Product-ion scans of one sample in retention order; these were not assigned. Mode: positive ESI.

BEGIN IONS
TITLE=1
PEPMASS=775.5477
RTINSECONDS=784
146.9829 30
184.0738 100
195.0025 47
603.5344 23
604.5419 14
725.5483 12
771.5162 32
772.5165 43
772.6207 11
773.5306 19
END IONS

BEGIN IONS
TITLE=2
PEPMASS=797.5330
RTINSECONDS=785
146.9811 17
184.0737 100
185.0764 15
195.0040 81
603.5403 20
604.5414 46
605.5424 29
655.5758 23
794.6108 18
797.5347 67
END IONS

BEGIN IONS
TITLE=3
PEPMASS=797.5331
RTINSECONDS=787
146.9814 20
184.0735 100
195.0034 63
603.5306 12
604.5408 34
605.5381 15
793.4992 10
794.5079 10
795.6107 10
797.5338 48
END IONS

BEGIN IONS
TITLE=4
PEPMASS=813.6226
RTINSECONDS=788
146.9830 6
184.0742 100
185.0768 8
809.5917 7
810.5964 9
811.6003 6
813.6189 14
END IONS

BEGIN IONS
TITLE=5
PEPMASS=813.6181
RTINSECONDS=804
146.9827 4
184.0739 100
185.0770 7
809.5755 7
810.5029 14
810.5957 18
811.5032 8
811.5994 11
813.6193 11
END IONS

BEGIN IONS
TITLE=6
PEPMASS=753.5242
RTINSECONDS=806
124.9992 5
146.9828 6
184.0728 100
753.5192 5
END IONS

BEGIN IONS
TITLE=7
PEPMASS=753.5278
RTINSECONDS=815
125.0000 5
146.9825 7
184.0732 100
185.0736 6
542.4846 4
565.5182 6
END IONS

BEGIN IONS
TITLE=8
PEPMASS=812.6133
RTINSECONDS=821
146.9820 20
184.0739 100
185.0764 9
186.0776 4
808.5797 17
809.5846 21
810.5077 11
810.5905 13
812.6135 17
END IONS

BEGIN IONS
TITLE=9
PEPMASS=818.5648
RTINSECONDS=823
146.9809 24
184.0731 100
185.0755 13
629.5486 11
645.4863 15
805.5533 11
806.5634 14
808.5832 15
816.5747 25
816.7058 12
END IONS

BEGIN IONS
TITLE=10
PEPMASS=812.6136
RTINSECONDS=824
146.9821 12
184.0734 100
185.0759 14
626.5079 5
808.5756 19
809.5827 33
810.5018 7
810.5921 20
812.6098 19
END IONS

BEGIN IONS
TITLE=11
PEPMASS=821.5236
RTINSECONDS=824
146.9822 14
184.0735 100
185.0765 6
465.2373 11
645.4955 12
806.5686 11
808.5865 14
818.5972 8
819.5046 7
821.5217 11
END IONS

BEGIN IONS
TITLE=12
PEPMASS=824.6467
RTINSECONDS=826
146.9814 45
184.0726 100
339.2913 9
623.4944 14
645.4854 47
646.4868 10
820.5873 9
821.5291 8
822.6187 7
824.6518 11
END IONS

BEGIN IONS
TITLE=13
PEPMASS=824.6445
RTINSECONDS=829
124.9973 13
146.9829 31
184.0734 100
239.2380 12
623.5016 25
645.4821 34
821.5453 12
821.6199 17
822.5280 13
822.6238 12
END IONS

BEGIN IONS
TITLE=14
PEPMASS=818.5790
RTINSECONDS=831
146.9813 32
184.0732 100
185.0754 18
757.5248 9
804.5488 24
808.5757 9
815.6165 9
815.6779 16
816.5765 11
818.5844 10
END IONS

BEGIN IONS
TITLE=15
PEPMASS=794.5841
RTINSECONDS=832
146.9810 12
184.0734 100
185.0757 9
341.3032 4
621.4747 5
779.5371 5
782.5652 14
783.5668 7
792.5779 5
794.5892 16
END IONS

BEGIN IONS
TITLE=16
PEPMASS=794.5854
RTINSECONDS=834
146.9814 10
184.0735 100
185.0776 6
621.4835 6
778.5361 6
782.5663 18
783.5668 9
792.5828 5
END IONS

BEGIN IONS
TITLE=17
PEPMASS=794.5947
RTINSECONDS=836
146.9835 7
184.0737 100
185.0777 5
621.4893 5
782.5683 16
783.5707 10
792.5872 8
794.5997 8
END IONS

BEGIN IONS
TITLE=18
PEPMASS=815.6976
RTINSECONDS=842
184.0743 100
185.0769 8
804.5503 7
812.6182 14
813.6179 11
813.6846 9
815.6951 6
END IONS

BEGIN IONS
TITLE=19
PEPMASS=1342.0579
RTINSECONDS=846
146.9787 7
184.0696 4
621.4857 6
622.4816 4
745.4662 8
746.4758 10
804.5506 100
805.5527 48
806.5558 16
808.5793 10
END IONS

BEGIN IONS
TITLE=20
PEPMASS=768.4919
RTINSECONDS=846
146.9812 8
167.9787 13
184.0728 100
185.0761 8
625.5201 16
626.5271 9
725.5560 13
765.5200 11
766.5510 31
768.4881 58
END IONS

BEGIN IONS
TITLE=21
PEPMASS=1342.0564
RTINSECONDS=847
146.9787 4
621.4805 12
745.4725 15
746.4780 12
804.5482 100
805.5511 38
806.5580 12
807.5578 6
808.5849 9
END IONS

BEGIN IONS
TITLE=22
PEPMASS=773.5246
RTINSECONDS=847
120.9673 17
164.0087 19
184.0736 100
729.4894 11
746.5022 10
769.4932 13
770.4981 18
770.5760 18
771.5668 13
773.5235 42
END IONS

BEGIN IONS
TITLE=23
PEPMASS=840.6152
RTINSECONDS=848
146.9790 17
184.0724 100
621.4738 16
768.4804 12
769.4863 14
782.5626 33
783.5661 28
804.5518 31
805.5551 14
837.4866 11
END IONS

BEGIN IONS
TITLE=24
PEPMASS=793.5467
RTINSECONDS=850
184.0733 100
605.5469 31
606.5521 18
607.5549 8
621.4812 7
782.5637 19
783.5698 7
790.5632 10
791.5670 9
793.5490 8
END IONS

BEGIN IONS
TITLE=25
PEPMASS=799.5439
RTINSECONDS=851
146.9817 35
184.0721 100
185.0759 14
195.0016 20
606.5591 10
621.4802 27
783.5620 9
795.5063 13
796.6182 18
799.5370 23
END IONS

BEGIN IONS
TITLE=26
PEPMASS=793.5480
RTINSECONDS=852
146.9816 7
184.0731 100
605.5485 46
606.5516 25
621.4799 7
725.5552 7
782.5669 14
783.5668 10
790.5646 14
791.5675 12
END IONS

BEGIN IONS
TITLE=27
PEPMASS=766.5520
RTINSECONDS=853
120.9658 8
146.9824 16
164.0094 9
184.0733 100
185.0746 8
625.5178 9
725.5544 18
726.5566 7
764.5172 13
766.5563 23
END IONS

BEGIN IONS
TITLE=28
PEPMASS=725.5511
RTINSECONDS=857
146.9829 17
361.2719 38
362.2780 12
364.2569 26
542.4912 38
543.4941 15
583.4987 13
584.5096 11
666.4840 13
725.5526 100
END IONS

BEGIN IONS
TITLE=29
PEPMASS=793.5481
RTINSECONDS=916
184.0731 100
267.2662 8
605.5506 28
606.5516 21
621.4912 9
725.5505 9
782.5617 18
783.5693 9
790.5583 14
791.5612 13
END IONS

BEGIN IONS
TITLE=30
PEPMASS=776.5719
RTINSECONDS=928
146.9822 14
184.0726 100
239.2304 4
725.5553 5
726.5626 4
772.5239 5
773.5204 8
774.5441 6
774.6472 4
776.5667 14
END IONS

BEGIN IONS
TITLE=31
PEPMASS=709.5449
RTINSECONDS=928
184.0736 100
185.0758 9
706.5352 38
707.5388 22
END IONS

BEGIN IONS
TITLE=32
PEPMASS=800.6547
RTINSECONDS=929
146.9813 52
184.0734 100
195.0015 11
203.1732 9
313.2716 19
599.4991 15
621.4865 27
796.6060 18
797.6039 18
798.5632 15
END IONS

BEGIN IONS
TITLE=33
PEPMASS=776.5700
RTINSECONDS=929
135.1196 5
146.9843 9
184.0730 100
387.2856 4
595.4576 6
772.5310 7
774.5308 4
774.6072 5
776.5715 22
END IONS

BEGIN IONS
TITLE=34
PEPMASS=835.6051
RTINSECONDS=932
124.9979 6
146.9819 17
184.0723 100
185.0752 9
651.5285 9
831.5650 18
832.5675 30
832.7115 5
833.5758 12
835.5944 16
END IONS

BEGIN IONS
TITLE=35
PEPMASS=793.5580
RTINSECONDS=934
125.0009 5
146.9817 9
184.0739 100
185.0744 6
605.5519 12
606.5515 7
726.5623 5
782.5686 7
790.5681 9
791.5699 7
END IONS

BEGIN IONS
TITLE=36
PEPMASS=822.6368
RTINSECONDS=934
146.9827 11
184.0727 100
185.0772 10
647.5103 6
755.5397 7
808.6005 5
819.6146 7
820.4891 8
820.6064 20
822.6299 15
END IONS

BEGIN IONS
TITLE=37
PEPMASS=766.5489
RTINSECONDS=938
124.9978 6
146.9828 13
184.0730 100
185.0764 11
626.5303 6
706.5350 10
707.5418 9
728.5162 10
754.5346 9
764.5450 6
END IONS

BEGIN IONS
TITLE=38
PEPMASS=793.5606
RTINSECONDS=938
146.9830 8
184.0728 100
185.0747 11
605.5458 27
606.5511 6
622.4858 5
728.5130 10
782.5662 7
790.5637 6
791.5773 11
END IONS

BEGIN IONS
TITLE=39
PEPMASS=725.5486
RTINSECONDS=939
146.9813 100
184.0723 63
361.2724 45
362.2776 19
364.2578 36
523.4731 27
542.4902 24
545.4568 18
583.5101 14
725.5530 93
END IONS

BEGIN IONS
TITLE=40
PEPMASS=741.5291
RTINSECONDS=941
146.9800 12
184.0726 100
185.0750 15
571.4653 10
599.5018 9
601.5204 46
602.5171 32
706.5352 9
728.5203 13
741.5402 10
END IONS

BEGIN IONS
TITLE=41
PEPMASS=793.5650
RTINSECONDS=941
184.0734 100
185.0774 10
605.5511 32
606.5473 10
728.5258 5
729.5218 4
782.5734 5
790.5718 11
791.5704 6
END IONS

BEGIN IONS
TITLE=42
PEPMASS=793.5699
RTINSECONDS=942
146.9807 6
184.0729 100
185.0780 6
605.5475 21
606.5477 12
728.5234 6
732.5571 5
786.6140 6
790.5656 9
791.5710 9
END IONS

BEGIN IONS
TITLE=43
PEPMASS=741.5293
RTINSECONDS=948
146.9814 17
184.0728 100
549.4852 9
571.4653 9
601.5167 26
602.5188 20
728.5170 18
729.5251 13
732.5507 33
733.5629 24
END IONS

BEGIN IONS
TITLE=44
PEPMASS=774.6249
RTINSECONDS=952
146.9813 16
184.0739 100
186.0820 6
754.5282 7
755.5342 7
770.5739 11
771.5861 11
772.5308 6
772.5858 8
774.6258 14
END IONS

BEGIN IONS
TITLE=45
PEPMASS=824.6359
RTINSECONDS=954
146.9832 17
184.0740 100
185.0787 13
550.4852 9
571.4685 17
695.4680 8
754.5361 23
822.5201 28
822.6393 21
824.6264 16
END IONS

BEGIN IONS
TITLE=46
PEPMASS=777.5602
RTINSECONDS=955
125.0029 5
146.9816 14
184.0726 100
185.0757 7
575.4968 7
621.4982 5
754.5319 8
755.5381 7
774.6252 10
775.6149 8
END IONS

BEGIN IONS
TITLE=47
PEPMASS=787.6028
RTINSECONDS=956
184.0743 100
185.0770 10
783.5734 8
784.5744 6
787.6063 12
END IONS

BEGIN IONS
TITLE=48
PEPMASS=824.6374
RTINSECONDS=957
146.9823 25
184.0735 100
549.4839 16
571.4712 16
573.4745 11
754.5389 29
755.5292 18
822.5238 41
822.6371 32
824.6362 22
END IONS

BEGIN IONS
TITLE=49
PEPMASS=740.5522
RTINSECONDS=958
146.9813 27
184.0733 100
571.4683 7
601.5203 12
728.5255 13
729.5175 6
732.5561 33
733.5517 16
736.5699 8
740.5555 10
END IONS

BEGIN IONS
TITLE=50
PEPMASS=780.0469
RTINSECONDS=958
184.0746 100
END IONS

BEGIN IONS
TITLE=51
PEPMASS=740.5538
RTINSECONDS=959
146.9821 19
184.0745 100
239.2339 6
549.4909 7
571.4724 8
728.5202 10
729.5244 9
732.5551 26
733.5596 9
740.5567 6
END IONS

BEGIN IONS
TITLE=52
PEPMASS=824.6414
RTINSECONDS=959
146.9820 42
184.0739 100
549.4836 13
571.4767 20
695.4616 14
754.5371 35
755.5396 17
822.5270 32
822.6317 25
824.6368 10
END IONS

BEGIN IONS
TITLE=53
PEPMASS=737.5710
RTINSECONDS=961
184.0743 100
185.0770 18
186.0775 5
733.5563 28
734.5611 27
735.5657 10
END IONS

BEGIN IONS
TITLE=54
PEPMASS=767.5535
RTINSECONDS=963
146.9819 14
184.0745 100
185.0750 9
597.4903 10
627.5354 10
721.4748 8
732.5560 8
754.5389 19
755.5397 7
758.5668 14
END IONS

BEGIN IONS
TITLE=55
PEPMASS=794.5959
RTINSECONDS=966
146.9821 13
184.0742 100
185.0789 7
605.5516 40
606.5511 15
651.5342 9
758.5631 7
780.5551 8
792.5896 15
794.6000 17
END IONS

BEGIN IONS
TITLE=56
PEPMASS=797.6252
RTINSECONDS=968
124.9994 6
146.9816 18
184.0733 100
185.0761 7
605.5506 19
606.5537 12
780.5524 7
794.6001 11
795.6084 10
797.6307 10
END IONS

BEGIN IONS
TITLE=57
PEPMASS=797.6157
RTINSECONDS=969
146.9821 13
184.0731 100
195.0020 8
605.5469 19
606.5522 14
780.5405 9
781.5566 8
794.6035 9
795.6025 8
797.6248 12
END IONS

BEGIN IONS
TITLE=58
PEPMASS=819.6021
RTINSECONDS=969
146.9797 12
184.0730 100
185.0744 6
695.4701 5
754.5364 14
758.5756 7
759.5596 10
781.5576 5
816.5798 4
819.6030 9
END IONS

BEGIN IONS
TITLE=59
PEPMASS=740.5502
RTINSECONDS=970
146.9836 6
184.0729 100
185.0770 7
361.2732 9
601.5167 10
602.5206 5
706.5284 11
732.5541 9
736.5693 5
740.5546 10
END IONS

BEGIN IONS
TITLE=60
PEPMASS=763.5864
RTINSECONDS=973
184.0735 100
185.0758 14
759.5696 26
760.5723 25
761.5765 9
END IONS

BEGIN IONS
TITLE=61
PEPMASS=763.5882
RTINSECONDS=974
184.0740 100
185.0760 19
186.0775 5
759.5718 27
760.5748 23
761.5800 9
END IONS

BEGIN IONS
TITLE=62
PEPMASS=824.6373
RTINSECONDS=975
146.9808 21
184.0730 100
185.0773 9
571.4725 11
754.5302 13
755.5419 7
781.5501 10
822.5276 18
822.6314 11
824.6354 8
END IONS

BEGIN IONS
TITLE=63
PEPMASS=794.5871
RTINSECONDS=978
124.9986 8
146.9825 25
184.0736 100
339.2866 6
605.5514 34
606.5574 25
607.5507 6
758.5623 10
780.5492 11
792.5801 14
END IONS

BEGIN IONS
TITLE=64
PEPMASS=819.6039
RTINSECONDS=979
146.9790 5
184.0740 100
185.0746 7
198.9742 6
571.4656 5
758.5730 12
780.5521 5
816.6780 6
817.6357 5
819.6042 13
END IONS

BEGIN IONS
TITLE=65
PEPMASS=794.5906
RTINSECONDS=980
146.9815 17
184.0733 100
185.0757 12
267.2619 6
605.5502 31
606.5571 31
607.5640 9
780.5517 19
781.5558 8
792.5782 11
END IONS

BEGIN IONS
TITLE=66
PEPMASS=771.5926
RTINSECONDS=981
146.9811 6
184.0732 100
185.0749 9
597.4841 5
721.4788 5
758.5660 17
759.5676 8
767.5754 10
768.5716 12
769.5692 4
END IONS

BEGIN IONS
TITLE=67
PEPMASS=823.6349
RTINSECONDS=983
146.9824 13
184.0725 100
185.0771 20
549.4939 8
571.4627 11
754.5400 15
806.5731 8
820.6063 8
821.5181 8
823.6426 15
END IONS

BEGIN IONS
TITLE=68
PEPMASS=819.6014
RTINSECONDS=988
124.9982 6
146.9796 11
184.0720 100
185.0747 5
631.5616 6
754.5255 10
758.5608 11
815.6102 5
816.6990 5
819.5933 11
END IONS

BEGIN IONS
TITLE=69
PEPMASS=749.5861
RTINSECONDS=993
184.0723 100
185.0765 10
387.2862 7
605.5482 16
606.5515 8
611.5294 10
745.5905 12
746.5671 8
747.5850 7
749.5829 19
END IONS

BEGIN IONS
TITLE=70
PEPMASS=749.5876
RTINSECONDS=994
184.0733 100
185.0766 9
387.2847 6
605.5516 14
606.5565 12
611.5419 9
745.5908 8
746.5721 12
747.5746 5
749.5931 11
END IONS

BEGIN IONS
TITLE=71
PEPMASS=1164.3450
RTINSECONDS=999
146.9825 14
184.0729 100
721.4813 16
759.5729 14
780.5494 40
781.5536 21
784.5930 19
788.5675 20
806.5642 21
807.5632 14
END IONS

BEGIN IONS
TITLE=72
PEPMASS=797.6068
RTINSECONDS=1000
146.9816 8
184.0729 100
185.0751 10
784.5800 4
793.5912 5
794.5965 5
797.6011 13
END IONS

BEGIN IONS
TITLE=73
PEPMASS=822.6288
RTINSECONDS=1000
124.9976 13
146.9813 19
184.0723 100
185.0757 6
754.5367 6
755.5327 8
818.5922 10
819.6091 9
820.6224 11
822.6263 22
END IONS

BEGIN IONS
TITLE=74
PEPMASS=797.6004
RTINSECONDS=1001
146.9818 8
184.0726 100
185.0757 10
793.5897 11
794.5957 7
797.6085 13
END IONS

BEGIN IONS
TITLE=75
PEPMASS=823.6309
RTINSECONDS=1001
146.9809 10
184.0726 100
185.0744 8
754.4904 8
754.5414 13
780.5491 7
807.5485 6
819.5974 9
820.6245 7
823.6243 23
END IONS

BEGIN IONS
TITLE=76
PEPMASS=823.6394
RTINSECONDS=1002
124.9991 6
146.9838 13
184.0747 100
185.0805 7
572.4822 6
754.5295 13
780.5593 5
820.6324 6
821.5244 6
823.6382 15
END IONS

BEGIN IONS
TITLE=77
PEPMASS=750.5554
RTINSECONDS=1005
125.0007 6
146.9833 14
164.0092 7
184.0737 100
185.0763 13
390.2742 6
606.5458 7
611.5397 7
748.5822 39
END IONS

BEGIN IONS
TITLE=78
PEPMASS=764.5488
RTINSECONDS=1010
184.0735 100
185.0760 6
341.3043 6
627.5332 24
760.5741 9
761.5804 6
END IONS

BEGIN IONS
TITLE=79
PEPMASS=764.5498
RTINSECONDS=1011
184.0733 100
185.0771 10
341.3041 5
627.5314 22
760.5770 6
761.5770 5
END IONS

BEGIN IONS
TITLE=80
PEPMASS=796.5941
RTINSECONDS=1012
184.0744 100
185.0765 8
793.5922 5
796.5936 20
END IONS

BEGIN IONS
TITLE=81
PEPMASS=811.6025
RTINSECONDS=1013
184.0739 100
185.0771 4
808.5842 8
809.5856 4
811.6028 15
END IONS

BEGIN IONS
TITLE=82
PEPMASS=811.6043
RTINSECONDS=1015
184.0744 100
185.0760 5
808.5797 4
811.6029 10
END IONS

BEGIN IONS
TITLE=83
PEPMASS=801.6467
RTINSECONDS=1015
146.9818 10
184.0739 100
185.0775 12
601.5135 7
623.5086 5
784.5789 5
797.6005 14
798.5933 13
799.6019 8
801.6372 7
END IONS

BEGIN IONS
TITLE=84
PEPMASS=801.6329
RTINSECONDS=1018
124.9999 5
146.9804 15
184.0723 100
185.0746 10
623.5034 6
796.6025 5
797.5955 13
798.6153 9
799.5850 6
801.6383 6
END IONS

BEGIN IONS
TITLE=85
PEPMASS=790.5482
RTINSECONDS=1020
146.9815 6
184.0731 100
185.0756 8
603.5334 9
605.5455 6
606.5535 4
786.5890 8
787.5977 5
788.5590 4
790.5384 10
END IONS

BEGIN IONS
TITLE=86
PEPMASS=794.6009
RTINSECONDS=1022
146.9814 5
184.0737 100
185.0759 5
792.5888 5
794.6038 15
END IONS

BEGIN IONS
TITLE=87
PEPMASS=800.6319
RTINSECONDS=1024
146.9819 11
184.0726 100
185.0766 16
186.0734 5
780.5529 4
790.5655 5
796.6102 19
797.6155 20
798.5277 4
798.6135 11
END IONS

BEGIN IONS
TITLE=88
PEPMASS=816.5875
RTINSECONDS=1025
124.9983 6
146.9814 16
184.0737 100
185.0767 6
757.5158 7
812.6133 7
813.6747 18
814.5718 7
814.6816 7
816.5880 41
END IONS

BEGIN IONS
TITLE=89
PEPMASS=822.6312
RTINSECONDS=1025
146.9807 18
164.9966 6
184.0738 100
185.0756 10
226.9501 6
806.5626 8
818.6027 7
819.5961 15
820.6150 11
822.6213 27
END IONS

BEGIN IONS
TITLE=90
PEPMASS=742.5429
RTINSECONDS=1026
146.9822 5
184.0739 100
185.0791 8
738.5428 5
740.5413 9
742.5453 21
END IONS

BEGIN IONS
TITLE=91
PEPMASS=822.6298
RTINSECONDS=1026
146.9829 25
184.0732 100
185.0800 9
635.5178 8
806.5756 10
816.5767 8
818.6014 18
819.5953 13
820.6126 25
822.6205 33
END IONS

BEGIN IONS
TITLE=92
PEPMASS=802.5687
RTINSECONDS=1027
146.9816 47
184.0723 100
185.0752 18
186.0752 11
601.5182 13
623.4999 19
790.5723 10
791.5756 10
800.6286 16
802.5703 12
END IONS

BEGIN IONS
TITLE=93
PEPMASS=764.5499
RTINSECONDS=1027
184.0733 100
185.0758 5
END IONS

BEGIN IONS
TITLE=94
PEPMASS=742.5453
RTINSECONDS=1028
146.9811 18
164.0061 4
184.0726 100
185.0747 6
186.0776 4
537.4860 10
738.5404 4
740.5151 10
742.5455 32
END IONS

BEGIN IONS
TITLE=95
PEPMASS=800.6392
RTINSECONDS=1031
146.9816 15
184.0733 100
185.0737 7
186.0759 7
293.2808 6
796.5323 10
796.6148 36
797.6187 23
798.6165 12
800.6324 17
END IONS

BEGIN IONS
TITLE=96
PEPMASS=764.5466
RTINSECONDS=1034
125.0004 4
184.0724 100
185.0735 6
577.5226 5
760.5538 4
END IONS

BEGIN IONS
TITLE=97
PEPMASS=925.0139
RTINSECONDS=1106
789.9901 5
922.0107 100
923.0148 30
923.1288 4
END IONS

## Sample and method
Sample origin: Homo sapiens
Instrument: maXis
Preparation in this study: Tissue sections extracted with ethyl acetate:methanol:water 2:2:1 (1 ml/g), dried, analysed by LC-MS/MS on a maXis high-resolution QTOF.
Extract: ethyl acetate:methanol:water 2:2:1
Clinical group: cystic fibrosis
Material: lung tissue
Study: Cystic Fibrosis Human lung tissue
MassIVE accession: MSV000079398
